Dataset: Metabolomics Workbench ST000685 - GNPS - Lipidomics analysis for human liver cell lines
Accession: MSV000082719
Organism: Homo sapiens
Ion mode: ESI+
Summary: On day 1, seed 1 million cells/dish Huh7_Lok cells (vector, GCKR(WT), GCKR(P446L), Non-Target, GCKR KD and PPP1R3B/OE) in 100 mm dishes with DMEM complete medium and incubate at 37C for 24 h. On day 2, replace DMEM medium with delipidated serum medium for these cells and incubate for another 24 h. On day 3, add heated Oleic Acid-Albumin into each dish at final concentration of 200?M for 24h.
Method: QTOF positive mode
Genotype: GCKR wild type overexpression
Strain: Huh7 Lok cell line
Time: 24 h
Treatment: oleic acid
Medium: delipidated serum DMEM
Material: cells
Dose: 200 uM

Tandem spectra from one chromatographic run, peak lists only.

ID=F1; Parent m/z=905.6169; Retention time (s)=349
m/z & abundance \\
627.5355 & 19 \\
628.5386 & 100 \\
888.5703 & 23 \\

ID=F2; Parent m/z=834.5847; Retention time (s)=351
m/z & abundance \\
184.0727 & 23 \\
207.9977 & 1 \\
222.0885 & 1 \\
354.1297 & 1 \\
494.2910 & 1 \\
563.3582 & 7 \\
576.3647 & 2 \\
632.4257 & 1 \\
647.4528 & 5 \\
649.5185 & 4 \\
674.4417 & 1 \\
675.4485 & 3 \\
676.4557 & 9 \\
692.4480 & 3 \\
703.5720 & 1 \\
752.5173 & 2 \\
788.5839 & 1 \\
834.5862 & 100 \\

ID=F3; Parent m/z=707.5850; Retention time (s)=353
m/z & abundance \\
184.0727 & 27 \\
185.0757 & 12 \\
186.0776 & 13 \\
187.0799 & 4 \\
689.5767 & 1 \\
707.5865 & 100 \\

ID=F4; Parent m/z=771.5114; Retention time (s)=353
m/z & abundance \\
184.0741 & 5 \\
185.0753 & 2 \\
186.0745 & 2 \\
195.0020 & 12 \\
198.0868 & 2 \\
577.5193 & 14 \\
599.5008 & 4 \\
600.3658 & 1 \\
740.5250 & 2 \\
741.5275 & 3 \\
742.0186 & 2 \\
742.0409 & 1 \\
769.0671 & 1 \\
771.5185 & 100 \\

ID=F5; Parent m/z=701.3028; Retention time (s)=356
m/z & abundance \\
184.0723 & 100 \\
521.5088 & 17 \\
523.5212 & 3 \\
539.5178 & 7 \\
560.4750 & 29 \\
603.5336 & 16 \\
683.5776 & 6 \\
701.2957 & 4 \\

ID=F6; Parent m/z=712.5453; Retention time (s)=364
m/z & abundance \\
184.0730 & 6 \\
397.2322 & 1 \\
425.2599 & 1 \\
456.3053 & 1 \\
478.3320 & 1 \\
484.3349 & 1 \\
523.4713 & 16 \\
524.4710 & 1 \\
529.4811 & 5 \\
529.5336 & 2 \\
571.4701 & 3 \\
653.4714 & 7 \\
653.5290 & 6 \\
706.5475 & 1 \\
710.2742 & 1 \\
712.5457 & 100 \\

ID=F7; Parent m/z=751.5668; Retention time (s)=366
m/z & abundance \\
184.0735 & 4 \\
450.2975 & 10 \\
451.2994 & 3 \\
476.3158 & 13 \\
477.3164 & 3 \\
478.3322 & 17 \\
504.3442 & 13 \\
549.4894 & 11 \\
566.5198 & 9 \\
568.5061 & 19 \\
623.4084 & 3 \\
623.9102 & 4 \\
685.4293 & 4 \\
692.4995 & 29 \\
711.4274 & 3 \\
742.4652 & 2 \\
744.4801 & 2 \\
751.5715 & 100 \\

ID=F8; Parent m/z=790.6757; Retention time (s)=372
m/z & abundance \\
184.0730 & 37 \\
603.5333 & 3 \\
604.5399 & 4 \\
605.5426 & 27 \\
649.5195 & 29 \\
732.5544 & 100 \\
790.6814 & 12 \\

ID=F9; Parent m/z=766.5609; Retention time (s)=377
m/z & abundance \\
579.5348 & 6 \\
580.5369 & 8 \\
581.5402 & 39 \\
623.5027 & 9 \\
624.5052 & 12 \\
625.5105 & 100 \\

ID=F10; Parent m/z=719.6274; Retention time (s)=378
m/z & abundance \\
184.0737 & 100 \\
185.0766 & 22 \\
186.0777 & 8 \\
578.5125 & 5 \\

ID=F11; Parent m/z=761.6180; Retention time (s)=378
m/z & abundance \\
184.0741 & 100 \\
185.0769 & 45 \\
186.0781 & 34 \\
187.0812 & 4 \\
759.1282 & 5 \\

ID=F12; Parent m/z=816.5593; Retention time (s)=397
m/z & abundance \\
184.0723 & 4 \\
631.5651 & 64 \\
675.5337 & 54 \\
756.5495 & 4 \\
758.5692 & 3 \\
816.5668 & 100 \\

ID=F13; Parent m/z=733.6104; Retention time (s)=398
m/z & abundance \\
184.0733 & 100 \\
185.0761 & 14 \\
592.5277 & 5 \\

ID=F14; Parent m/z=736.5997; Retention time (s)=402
m/z & abundance \\
184.0736 & 100 \\
185.0764 & 40 \\
186.0777 & 18 \\
734.2082 & 4 \\

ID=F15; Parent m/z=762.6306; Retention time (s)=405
m/z & abundance \\
124.9999 & 7 \\
184.0729 & 100 \\
185.0754 & 56 \\
186.0774 & 34 \\
760.1370 & 10 \\

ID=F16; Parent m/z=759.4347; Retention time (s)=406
m/z & abundance \\
184.0727 & 100 \\
185.0763 & 10 \\

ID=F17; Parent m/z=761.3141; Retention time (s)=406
m/z & abundance \\
86.0975 & 4 \\
125.0000 & 7 \\
184.0728 & 100 \\
184.9574 & 6 \\
185.0749 & 31 \\
759.1406 & 12 \\

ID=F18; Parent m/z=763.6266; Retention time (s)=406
m/z & abundance \\
124.9995 & 3 \\
184.0732 & 100 \\
185.0761 & 51 \\
186.0776 & 39 \\
187.0801 & 6 \\
761.1364 & 5 \\

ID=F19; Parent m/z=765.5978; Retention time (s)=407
m/z & abundance \\
184.0730 & 13 \\
185.0759 & 8 \\
186.0775 & 9 \\
187.0809 & 3 \\
188.0841 & 1 \\
579.5360 & 2 \\
580.5375 & 16 \\
624.5015 & 3 \\
625.5176 & 1 \\
722.4803 & 2 \\
763.5976 & 1 \\
765.6002 & 100 \\

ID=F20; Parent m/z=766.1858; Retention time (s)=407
m/z & abundance \\
339.2897 & 7 \\
577.5204 & 5 \\
581.5413 & 4 \\
625.5197 & 100 \\

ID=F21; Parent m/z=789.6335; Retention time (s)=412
m/z & abundance \\
124.9997 & 3 \\
184.0737 & 100 \\
185.0765 & 52 \\
186.0780 & 39 \\
187.0807 & 5 \\
787.0662 & 8 \\

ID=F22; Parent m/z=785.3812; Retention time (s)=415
m/z & abundance \\
184.0732 & 100 \\
185.0760 & 13 \\
783.0580 & 3 \\

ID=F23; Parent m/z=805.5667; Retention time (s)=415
m/z & abundance \\
184.0722 & 3 \\
185.0768 & 1 \\
478.3306 & 1 \\
504.2760 & 2 \\
504.3439 & 22 \\
505.3460 & 2 \\
530.3571 & 2 \\
577.5207 & 2 \\
603.5345 & 5 \\
604.5373 & 1 \\
607.2173 & 1 \\
620.5697 & 2 \\
664.4479 & 7 \\
664.9500 & 3 \\
666.2833 & 2 \\
718.5447 & 1 \\
765.4709 & 3 \\
805.5746 & 100 \\

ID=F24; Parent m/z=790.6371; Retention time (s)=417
m/z & abundance \\
164.0079 & 12 \\
184.0732 & 43 \\
185.0761 & 20 \\
186.0776 & 21 \\
187.0806 & 5 \\
341.3060 & 3 \\
605.5498 & 18 \\
627.5364 & 13 \\
649.5168 & 100 \\
667.5284 & 4 \\
747.4946 & 54 \\
787.9996 & 3 \\

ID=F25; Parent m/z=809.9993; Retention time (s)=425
m/z & abundance \\
146.9813 & 4 \\
184.0730 & 100 \\
626.5196 & 13 \\
627.5255 & 12 \\
750.5126 & 13 \\
751.5153 & 20 \\
807.9894 & 3 \\

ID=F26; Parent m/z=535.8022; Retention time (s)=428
m/z & abundance \\
252.2683 & 11 \\
253.2717 & 12 \\
264.2687 & 93 \\
265.2722 & 100 \\
282.2792 & 16 \\
283.2828 & 17 \\
505.5180 & 8 \\
517.5180 & 22 \\

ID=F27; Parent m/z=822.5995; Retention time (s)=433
m/z & abundance \\
146.9793 & 1 \\
184.0720 & 1 \\
617.5488 & 2 \\
639.5299 & 10 \\
653.5379 & 1 \\
679.5682 & 1 \\
680.5692 & 1 \\
681.5717 & 11 \\
763.5234 & 12 \\
822.5966 & 100 \\

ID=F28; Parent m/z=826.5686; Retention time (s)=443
m/z & abundance \\
162.9552 & 2 \\
184.0731 & 8 \\
307.2627 & 1 \\
309.2778 & 1 \\
605.5499 & 1 \\
643.5033 & 1 \\
767.4995 & 19 \\
826.5739 & 100 \\

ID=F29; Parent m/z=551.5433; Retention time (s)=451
m/z & abundance \\
81.0711 & 1 \\
122.1025 & 1 \\
241.2474 & 1 \\
267.2807 & 2 \\
268.2630 & 4 \\
281.2947 & 11 \\
282.2792 & 31 \\
295.3101 & 10 \\
296.2943 & 29 \\
299.3055 & 12 \\
309.3277 & 1 \\
310.3094 & 4 \\
313.3217 & 11 \\
327.3354 & 2 \\
533.5425 & 3 \\
549.7564 & 2 \\
551.5515 & 100 \\

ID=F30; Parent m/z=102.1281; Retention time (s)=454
m/z & abundance \\
58.0672 & 9 \\
60.0468 & 62 \\
60.0835 & 34 \\
74.0980 & 6 \\
102.1292 & 100 \\

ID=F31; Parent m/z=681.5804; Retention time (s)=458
m/z & abundance \\
439.2037 & 4 \\
440.2081 & 6 \\
495.2665 & 14 \\
496.2707 & 23 \\
551.3293 & 13 \\
552.3329 & 34 \\
607.3917 & 9 \\
608.3954 & 52 \\
663.4540 & 4 \\
664.4571 & 100 \\
681.5814 & 5 \\

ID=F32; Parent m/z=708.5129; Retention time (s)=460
m/z & abundance \\
439.2025 & 4 \\
495.2681 & 15 \\
551.3276 & 19 \\
607.3919 & 30 \\
663.4534 & 58 \\
708.5134 & 100 \\

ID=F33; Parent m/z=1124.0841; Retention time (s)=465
m/z & abundance \\
559.5185 & 76 \\
587.5491 & 87 \\
1124.0798 & 100 \\

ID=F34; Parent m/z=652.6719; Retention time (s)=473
m/z & abundance \\
88.1131 & 32 \\
282.2789 & 1 \\
310.3099 & 1 \\
565.5665 & 12 \\
650.5737 & 1 \\
652.6716 & 100 \\

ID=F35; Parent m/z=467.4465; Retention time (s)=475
m/z & abundance \\
97.1054 & 5 \\
123.1171 & 3 \\
135.1130 & 7 \\
163.1487 & 9 \\
247.2436 & 10 \\
265.2541 & 45 \\
309.2789 & 100 \\
327.2914 & 19 \\
467.4463 & 36 \\

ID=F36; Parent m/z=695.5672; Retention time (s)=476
m/z & abundance \\
310.2814 & 2 \\
312.3056 & 1 \\
322.2050 & 3 \\
323.2193 & 1 \\
339.2665 & 1 \\
339.2878 & 4 \\
413.3052 & 1 \\
575.4806 & 2 \\
578.6650 & 1 \\
580.5352 & 33 \\
603.5162 & 1 \\
635.4777 & 8 \\
677.5518 & 4 \\
691.5414 & 1 \\
695.5620 & 100 \\

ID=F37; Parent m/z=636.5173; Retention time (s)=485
m/z & abundance \\
139.1097 & 6 \\
263.2383 & 14 \\
264.2651 & 12 \\
282.2795 & 9 \\
313.2763 & 14 \\
337.2871 & 16 \\
339.2905 & 61 \\
365.3104 & 7 \\
367.3242 & 3 \\
523.9503 & 4 \\
537.5364 & 78 \\
576.4877 & 21 \\
601.5201 & 100 \\
605.5475 & 7 \\
619.5829 & 4 \\

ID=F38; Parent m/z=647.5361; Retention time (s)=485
m/z & abundance \\
262.2526 & 6 \\
263.2563 & 3 \\
265.2725 & 1 \\
287.2380 & 1 \\
342.3083 & 1 \\
343.3129 & 2 \\
599.6000 & 1 \\
611.5963 & 3 \\
629.5516 & 3 \\
629.6054 & 29 \\
645.4553 & 1 \\
647.5428 & 100 \\

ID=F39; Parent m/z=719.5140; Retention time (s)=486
m/z & abundance \\
321.2103 & 36 \\
339.2211 & 9 \\
347.2258 & 2 \\
377.2353 & 4 \\
659.4923 & 52 \\
719.5151 & 100 \\

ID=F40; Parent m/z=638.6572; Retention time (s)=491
m/z & abundance \\
313.2738 & 5 \\
339.2901 & 42 \\
565.5689 & 3 \\
603.5357 & 100 \\
621.5461 & 5 \\
638.6556 & 12 \\

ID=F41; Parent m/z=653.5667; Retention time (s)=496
m/z & abundance \\
59.0625 & 1 \\
88.1126 & 25 \\
89.1163 & 4 \\
285.2966 & 1 \\
328.2909 & 1 \\
339.2904 & 4 \\
340.2952 & 4 \\
353.3071 & 4 \\
354.3090 & 4 \\
365.3080 & 1 \\
565.5674 & 2 \\
566.5720 & 9 \\
594.6004 & 3 \\
618.5554 & 17 \\
635.6536 & 14 \\
636.5635 & 2 \\
651.5688 & 1 \\
653.5703 & 100 \\

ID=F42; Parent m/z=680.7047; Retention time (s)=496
m/z & abundance \\
88.1132 & 25 \\
309.3271 & 1 \\
310.3104 & 2 \\
327.3376 & 1 \\
551.3295 & 1 \\
593.5990 & 12 \\
607.3909 & 1 \\
663.4549 & 4 \\
678.5178 & 1 \\
680.7043 & 100 \\

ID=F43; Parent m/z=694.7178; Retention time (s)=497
m/z & abundance \\
102.1279 & 31 \\
309.2766 & 2 \\
309.3255 & 3 \\
310.3099 & 5 \\
311.2941 & 2 \\
327.3359 & 5 \\
579.5367 & 55 \\
593.5991 & 28 \\
694.7216 & 100 \\

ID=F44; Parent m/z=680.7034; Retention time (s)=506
m/z & abundance \\
88.1127 & 35 \\
265.2517 & 2 \\
310.3101 & 1 \\
381.3001 & 40 \\
409.3310 & 2 \\
495.2689 & 2 \\
551.3301 & 2 \\
575.5026 & 2 \\
593.5986 & 10 \\
603.5348 & 13 \\
607.3894 & 3 \\
663.4536 & 8 \\
663.5587 & 1 \\
680.7032 & 100 \\

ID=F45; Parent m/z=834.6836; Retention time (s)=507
m/z & abundance \\
146.9833 & 1 \\
184.0730 & 2 \\
310.3079 & 1 \\
493.3878 & 2 \\
552.2502 & 1 \\
603.5315 & 1 \\
629.5494 & 1 \\
649.5244 & 1 \\
651.5291 & 3 \\
670.6116 & 4 \\
747.4813 & 1 \\
757.5419 & 1 \\
774.5905 & 1 \\
775.5255 & 4 \\
805.1446 & 1 \\
805.6379 & 1 \\
832.0281 & 1 \\
834.6794 & 100 \\

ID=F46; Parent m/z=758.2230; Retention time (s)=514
m/z & abundance \\
147.0653 & 2 \\
184.0726 & 3 \\
207.0316 & 2 \\
221.0839 & 4 \\
225.0419 & 1 \\
266.9981 & 1 \\
281.0512 & 19 \\
295.1029 & 1 \\
299.0613 & 4 \\
326.9653 & 2 \\
341.0179 & 8 \\
355.0710 & 7 \\
359.0287 & 2 \\
415.0369 & 7 \\
429.0892 & 12 \\
503.1090 & 15 \\
741.2016 & 1 \\
758.2238 & 100 \\

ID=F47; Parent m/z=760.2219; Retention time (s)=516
m/z & abundance \\
184.0727 & 92 \\
281.0515 & 7 \\
282.0506 & 3 \\
283.0494 & 5 \\
341.0178 & 3 \\
343.0152 & 3 \\
429.0884 & 3 \\
431.0862 & 4 \\
504.1090 & 3 \\
505.1060 & 8 \\
760.2229 & 100 \\

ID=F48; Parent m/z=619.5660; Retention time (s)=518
m/z & abundance \\
83.0848 & 1 \\
95.0831 & 1 \\
121.1024 & 1 \\
264.2703 & 3 \\
265.2505 & 1 \\
265.2735 & 2 \\
278.2851 & 1 \\
279.2848 & 1 \\
282.2782 & 1 \\
283.2872 & 1 \\
293.2846 & 1 \\
525.8976 & 6 \\
543.9052 & 1 \\
559.9725 & 1 \\
601.6102 & 3 \\
619.5659 & 100 \\

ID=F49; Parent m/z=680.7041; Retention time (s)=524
m/z & abundance \\
88.1126 & 16 \\
310.3108 & 1 \\
327.3361 & 1 \\
339.2902 & 1 \\
381.3357 & 1 \\
439.2001 & 1 \\
495.2615 & 1 \\
551.3326 & 2 \\
593.5969 & 10 \\
607.3920 & 2 \\
645.5792 & 5 \\
658.6077 & 1 \\
663.4536 & 8 \\
680.7010 & 100 \\

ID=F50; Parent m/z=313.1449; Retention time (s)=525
m/z & abundance \\
65.0384 & 3 \\
71.0834 & 5 \\
91.0545 & 80 \\
95.0865 & 3 \\
149.0223 & 100 \\
205.0876 & 27 \\
210.9274 & 12 \\
239.0673 & 4 \\
253.2125 & 4 \\
271.2299 & 5 \\
271.9441 & 4 \\
313.1428 & 26 \\

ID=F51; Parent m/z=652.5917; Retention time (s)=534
m/z & abundance \\
88.1123 & 72 \\
264.2677 & 10 \\
265.2706 & 13 \\
266.2744 & 8 \\
565.5652 & 29 \\
593.5887 & 4 \\
616.6284 & 8 \\
634.6403 & 100 \\
650.5799 & 8 \\
652.5889 & 19 \\

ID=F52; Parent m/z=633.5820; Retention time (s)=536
m/z & abundance \\
252.2684 & 11 \\
253.2724 & 6 \\
264.2679 & 100 \\
265.2707 & 75 \\
282.2798 & 16 \\
283.2807 & 13 \\
354.4069 & 13 \\
355.4109 & 14 \\
368.3895 & 3 \\
369.3922 & 4 \\
603.6213 & 7 \\
615.6266 & 34 \\
631.5834 & 4 \\
633.5732 & 39 \\

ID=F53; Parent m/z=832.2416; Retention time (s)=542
m/z & abundance \\
184.0711 & 1 \\
221.0834 & 4 \\
266.9993 & 1 \\
281.0504 & 7 \\
295.1023 & 1 \\
299.0587 & 1 \\
341.0170 & 2 \\
355.0689 & 28 \\
415.0366 & 2 \\
429.0879 & 4 \\
503.1078 & 4 \\
577.1240 & 2 \\
772.6127 & 1 \\
832.2415 & 100 \\

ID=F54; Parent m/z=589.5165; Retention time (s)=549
m/z & abundance \\
67.0562 & 1 \\
81.0697 & 1 \\
95.0860 & 1 \\
121.0994 & 1 \\
135.1158 & 2 \\
251.2348 & 1 \\
265.2518 & 1 \\
283.2596 & 1 \\
339.2954 & 2 \\
426.3240 & 1 \\
571.5840 & 2 \\
587.6232 & 1 \\
587.6824 & 1 \\
589.5216 & 100 \\

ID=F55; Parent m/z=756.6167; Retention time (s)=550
m/z & abundance \\
146.9821 & 3 \\
184.0721 & 7 \\
337.2422 & 3 \\
355.2540 & 1 \\
383.3285 & 1 \\
399.3619 & 1 \\
400.3699 & 1 \\
431.3151 & 1 \\
457.3310 & 7 \\
483.3627 & 2 \\
551.5048 & 5 \\
573.4846 & 8 \\
603.5393 & 7 \\
696.5836 & 8 \\
697.4773 & 15 \\
738.6467 & 2 \\
738.7014 & 2 \\
756.6251 & 100 \\

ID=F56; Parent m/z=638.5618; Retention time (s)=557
m/z & abundance \\
74.0975 & 8 \\
102.1280 & 27 \\
255.2329 & 8 \\
269.2929 & 9 \\
281.2867 & 11 \\
283.2651 & 19 \\
311.3014 & 41 \\
327.3351 & 7 \\
339.2896 & 35 \\
355.3425 & 5 \\
537.5377 & 20 \\
565.5704 & 42 \\
593.6069 & 25 \\
603.5414 & 48 \\
608.6748 & 100 \\
620.6602 & 31 \\
621.6241 & 16 \\
638.5668 & 45 \\

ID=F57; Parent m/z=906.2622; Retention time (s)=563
m/z & abundance \\
221.0836 & 3 \\
266.9983 & 1 \\
281.0516 & 3 \\
295.1022 & 1 \\
299.0599 & 1 \\
341.0169 & 4 \\
355.0703 & 13 \\
359.0286 & 1 \\
415.0357 & 1 \\
429.0892 & 20 \\
503.1086 & 2 \\
589.5187 & 1 \\
603.5331 & 2 \\
605.5481 & 1 \\
624.5130 & 1 \\
871.7549 & 1 \\
889.2364 & 2 \\
906.2616 & 100 \\

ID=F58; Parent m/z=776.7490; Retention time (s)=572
m/z & abundance \\
284.2940 & 6 \\
477.3951 & 4 \\
479.4098 & 6 \\
505.4225 & 11 \\
507.4406 & 18 \\
519.4454 & 4 \\
520.5066 & 5 \\
521.4553 & 7 \\
522.5226 & 40 \\
533.4543 & 8 \\
535.4744 & 5 \\
538.5173 & 4 \\
540.5333 & 13 \\
547.4682 & 7 \\
561.4896 & 4 \\
743.6309 & 6 \\
758.7438 & 22 \\
776.7516 & 100 \\

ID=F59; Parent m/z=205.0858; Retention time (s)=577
m/z & abundance \\
65.0414 & 3 \\
78.9529 & 4 \\
119.9763 & 6 \\
121.0289 & 8 \\
122.9410 & 5 \\
140.9517 & 4 \\
149.0220 & 100 \\
163.9672 & 20 \\
170.9671 & 6 \\
187.9927 & 5 \\

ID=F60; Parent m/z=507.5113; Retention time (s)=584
m/z & abundance \\
57.0703 & 6 \\
71.0859 & 10 \\
85.1007 & 10 \\
95.0849 & 7 \\
97.1013 & 6 \\
121.0991 & 10 \\
123.1144 & 6 \\
149.1335 & 11 \\
191.1817 & 9 \\
209.1927 & 6 \\
219.2091 & 12 \\
227.2024 & 15 \\
237.2239 & 10 \\
255.2338 & 13 \\
265.2523 & 7 \\
489.4073 & 6 \\
505.8138 & 10 \\
507.5165 & 100 \\
